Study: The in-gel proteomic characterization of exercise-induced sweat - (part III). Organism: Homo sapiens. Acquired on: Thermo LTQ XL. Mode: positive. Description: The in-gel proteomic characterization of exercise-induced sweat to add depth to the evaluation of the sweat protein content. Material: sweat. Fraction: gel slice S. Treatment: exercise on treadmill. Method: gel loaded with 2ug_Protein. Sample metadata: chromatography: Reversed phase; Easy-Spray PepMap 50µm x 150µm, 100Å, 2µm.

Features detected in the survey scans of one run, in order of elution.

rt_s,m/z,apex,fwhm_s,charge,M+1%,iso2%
2619,902.064,4.0e5,34,-,-,-
2619,901.664,3.9e5,34,1,19,-
2619,902.265,2.5e5,42,-,-,-
2619,904.666,2.4e5,25,1,24,-
2619,904.865,2.1e5,49,1,13,-
2619,905.064,1.5e5,83,1,6,-
2619,904.466,1.5e5,25,1,54,-
2619,902.464,1.5e5,73,-,-,-
2619,901.463,1.4e5,34,-,-,-
2619,905.263,1.2e5,42,-,-,-
2619,1127.079,1.1e5,50,-,-,-
2619,1126.828,8.8e4,42,2,124,-
2619,899.261,4.3e4,65,-,-,-
2619,898.260,3.5e4,41,-,-,-
2619,1130.583,3.1e4,57,2,105,-
2619,898.059,2.4e4,41,-,-,-
2619,901.264,2.3e4,25,-,-,-
2619,908.266,2.1e4,83,-,-,-
2619,1128.917,1.6e4,50,-,-,-
2619,908.463,1.5e4,90,-,-,-
2627,831.425,4.6e5,26,3,151,-
2627,383.264,6.0e4,41,-,-,-
2627,496.348,4.6e4,34,-,-,-
2627,833.095,3.5e4,26,-,-,-
2627,567.385,2.5e4,41,-,-,-
2627,872.433,2.3e4,57,-,-,-
2636,939.819,3.8e4,24,-,-,-
2644,930.149,1.6e6,63,3,91,-
2644,929.983,9.8e5,48,3,173,-
2644,1116.177,4.9e5,87,-,-,-
2644,1116.377,4.7e5,87,-,-,-
2644,1115.977,4.6e5,63,-,-,-
2644,929.816,3.4e5,32,-,-,-
2644,1116.577,2.8e5,104,-,-,-
2644,1115.778,2.8e5,40,-,-,-
2644,1115.579,1.0e5,40,-,-,-
2644,797.558,6.0e4,32,-,-,-
2644,797.415,5.9e4,24,-,-,-
2644,1394.721,5.0e4,24,2,98,-
2644,1147.093,4.7e4,32,-,-,-
2644,797.844,4.6e4,32,-,-,-
2644,1114.831,4.6e4,61,2,71,-
2644,926.980,3.9e4,95,-,-,-
2644,1114.580,3.9e4,129,2,96,-
2644,797.987,3.0e4,24,-,-,-
2644,1147.591,2.9e4,104,-,-,-
2644,1016.538,2.4e4,87,2,118,-
2644,1394.471,2.4e4,61,2,244,-
2644,939.654,2.3e4,65,3,117,-
2644,1007.789,2.3e4,95,-,-,-
2644,1039.556,2.0e4,40,-,-,-
2644,787.949,2.0e4,40,2,77,-
2644,964.495,1.8e4,61,-,-,-
2644,1146.594,1.7e4,78,-,-,-
2651,801.739,1.7e5,32,3,150,-
2651,797.700,6.0e4,87,-,-,-
2651,1196.603,5.9e4,32,-,-,-
2651,1146.841,2.8e4,54,2,149,-
2651,803.415,1.7e4,65,-,-,-
2651,995.191,1.6e4,57,-,-,-
2660,902.863,4.3e4,31,-,-,-
2668,964.894,2.0e4,137,-,-,-
2676,1107.371,1.3e5,30,-,-,-
2676,1107.173,7.4e4,63,-,-,-
2676,1107.775,7.1e4,30,-,-,-
2676,920.811,4.8e4,30,-,-,-
2676,934.982,3.1e4,55,2,56,-
2676,1124.185,2.9e4,54,-,-,-
2676,589.294,1.8e4,137,2,70,-
2683,927.485,6.4e6,38,3,95,-
2683,927.318,4.3e6,38,3,161,-
2683,1112.979,2.2e6,72,-,-,-
2683,1113.179,2.2e6,47,-,-,-
2683,1112.779,2.1e6,47,1,21,-
2683,927.151,1.4e6,30,-,-,-
2683,1113.378,1.4e6,80,-,-,-
2683,1112.579,1.3e6,54,1,55,-
2683,1112.379,3.8e5,46,-,-,-
2683,930.982,3.5e5,95,1,8,-
2683,1110.582,2.7e5,38,2,85,-
2683,1110.832,2.5e5,46,1,22,-
2683,1143.093,2.4e5,38,-,-,-
2683,1109.976,2.4e5,47,1,17,-
2683,1110.177,2.3e5,38,1,13,-
2683,878.434,2.1e5,38,1,41,11
2683,1110.374,2.1e5,47,-,-,-
2683,924.314,1.7e5,46,-,-,-
2683,1109.776,1.7e5,47,-,-,-
2683,795.273,1.7e5,37,-,-,-
2683,1390.721,1.6e5,30,2,99,-
2683,1142.843,1.5e5,38,2,126,-
2683,1008.541,1.4e5,46,2,93,-
2683,1035.807,1.4e5,46,1,13,-
2683,1111.333,1.4e5,88,-,-,-
2683,928.817,1.4e5,80,-,-,-
2683,1143.593,1.3e5,80,-,-,-
2683,779.951,1.3e5,21,2,90,-
2683,795.130,1.3e5,37,-,-,-
2683,1035.557,1.2e5,21,2,70,-
2683,931.314,1.2e5,54,-,-,-
2683,779.366,1.1e5,80,1,37,-
2683,1003.792,1.0e5,30,-,-,-
2683,936.986,8.7e4,30,3,150,-
2683,795.415,8.7e4,72,-,-,-
2683,1142.591,8.1e4,46,-,-,-
2683,1003.542,8.0e4,21,-,-,-
2683,991.518,7.9e4,72,1,54,-
2683,1067.817,7.9e4,21,2,93,-
2683,794.986,7.9e4,46,1,27,-
2683,972.728,7.5e4,30,-,-,-
2683,1096.580,7.5e4,30,-,-,-
2683,1068.069,7.3e4,30,2,79,-
2683,795.559,7.2e4,80,-,-,-
2683,936.819,7.2e4,30,3,148,-
2683,1390.471,7.0e4,47,2,267,-
2683,858.433,6.4e4,30,-,-,-
2683,1138.837,6.4e4,80,1,47,-
2683,1001.251,5.9e4,46,-,-,-
2683,858.684,5.9e4,37,-,-,-
2683,1036.307,5.9e4,54,-,-,-
2683,1138.590,5.8e4,37,2,158,-
2683,1096.329,5.6e4,38,-,-,-
2683,894.007,5.5e4,21,-,-,-
2683,560.783,5.4e4,38,2,65,-
2683,921.645,5.2e4,46,3,151,-
2683,836.493,5.1e4,38,2,84,-
2683,915.079,4.8e4,37,-,-,-
2683,951.026,4.8e4,21,2,88,-
2683,1117.376,4.7e4,80,-,-,-
2683,714.430,4.6e4,46,2,70,-
2683,1106.575,4.5e4,72,2,94,-
2683,972.979,4.5e4,30,-,-,-
2683,1097.079,4.5e4,72,-,-,-
2683,914.878,4.4e4,80,-,-,-
2683,931.480,4.4e4,55,2,64,-
2683,1035.305,4.2e4,30,-,-,-
2683,886.704,4.2e4,46,2,58,-
2683,1120.562,4.1e4,97,1,58,-
2683,1396.219,4.1e4,30,-,-,-
2683,758.413,4.0e4,38,1,26,-
2683,1000.999,3.9e4,37,2,116,-
2683,931.645,3.9e4,88,-,-,-
2683,1139.338,3.8e4,96,2,80,-
2683,1003.293,3.6e4,21,-,-,-
2683,914.677,3.6e4,38,-,-,-
2683,496.262,3.5e4,88,2,41,-
2683,794.844,3.4e4,46,-,-,-
2683,390.187,3.4e4,63,-,-,-
2683,1171.362,3.4e4,38,2,116,-
2683,1065.583,3.3e4,38,-,-,-
2683,1039.802,3.3e4,37,2,68,-
2683,1147.839,3.3e4,37,-,-,-
2683,1171.114,3.3e4,47,2,181,-
2683,1045.561,3.2e4,46,-,-,-
2683,1396.468,3.2e4,38,-,-,-
2683,911.275,3.2e4,55,-,-,-
2683,551.255,3.1e4,37,-,-,-
2683,1396.716,3.0e4,47,-,-,-
2683,439.720,2.9e4,80,-,-,-
2683,1000.750,2.9e4,54,-,-,-
2683,967.024,2.9e4,80,-,-,-
2683,1390.219,2.8e4,80,-,-,-
2683,1040.055,2.8e4,70,-,-,-
2683,1138.336,2.8e4,21,-,-,-
2683,886.955,2.7e4,178,2,67,-
2683,1124.582,2.6e4,46,-,-,-
2683,710.836,2.6e4,72,2,66,-
2683,1143.907,2.6e4,46,3,207,-
2683,961.294,2.6e4,80,-,-,-
2683,918.304,2.5e4,47,-,-,-
2683,792.983,2.4e4,38,-,-,-
2683,1177.581,2.4e4,96,1,52,-
2683,1103.575,2.4e4,37,1,57,-
2683,918.138,2.3e4,78,-,-,-
2683,914.475,2.3e4,120,-,-,-
2683,1181.938,2.3e4,72,-,-,-
2683,1201.680,2.3e4,54,-,-,-
2683,1000.036,2.3e4,30,2,71,-
2683,1167.858,2.3e4,63,-,-,-
2683,937.089,2.3e4,87,-,-,-
2683,1387.720,2.2e4,56,-,-,-
2683,845.444,2.2e4,63,-,-,-
2683,961.497,2.2e4,121,-,-,-
2683,888.868,2.2e4,56,-,-,-
2683,915.465,2.1e4,96,2,105,-
2683,972.478,2.1e4,54,-,-,-
2683,899.461,2.1e4,120,-,-,-
2683,1106.080,2.1e4,64,-,-,-
2683,1134.584,2.1e4,113,2,109,-
2683,1070.815,2.0e4,56,-,-,-
2683,1072.565,2.0e4,63,-,-,-
2683,664.339,2.0e4,80,-,-,-
2683,859.185,1.9e4,80,-,-,-
2683,1297.303,1.9e4,80,-,-,-
2683,889.068,1.9e4,121,-,-,-
2683,894.508,1.9e4,72,-,-,-
2683,792.698,1.9e4,47,-,-,-
2683,1120.771,1.9e4,78,1,65,-
2683,1104.369,1.9e4,103,-,-,-
2683,1032.302,1.8e4,30,-,-,-
